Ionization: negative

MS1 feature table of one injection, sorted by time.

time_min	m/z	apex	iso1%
18.10	598.640	1.1e1	-
18.11	129.881	1.8e1	-
18.11	219.873	1.6e1	-
18.11	136.873	1.6e1	-
18.11	125.869	1.2e1	-
18.11	245.796	1.0e1	-
18.11	254.824	9.1e0	-
18.12	352.847	3.1e1	-
18.12	742.566	1.0e1	-
18.12	209.827	4.8e0	-
18.13	539.689	1.3e1	-
18.14	145.928	3.2e1	-
18.14	206.971	9.1e0	-
18.14	250.847	8.1e0	-
18.15	298.827	7.1e0	-
18.16	508.704	1.3e1	-
18.16	182.894	1.1e1	-
18.16	722.597	1.1e1	-
18.16	324.757	1.0e1	-
18.16	116.927	1.7e1	-
18.16	170.868	9.1e0	-
18.16	862.531	7.1e0	-
18.16	184.881	6.1e0	-
18.17	146.935	5.6e1	-
18.17	730.627	6.1e0	-
18.18	103.920	2.1e1	-
18.18	504.693	1.0e1	-
18.19	180.896	1.9e1	-
18.19	130.889	1.3e1	-
18.19	171.873	1.2e1	-
18.19	652.600	6.1e0	-
18.20	217.857	4.4e1	-
18.20	117.934	6.5e0	-
18.21	565.692	7.1e0	-
18.21	525.704	1.9e1	-
18.21	100.930	1.8e1	-
18.21	414.729	9.4e0	-
18.21	396.765	7.1e0	-
18.21	445.746	6.9e0	-
18.22	326.756	6.1e0	-
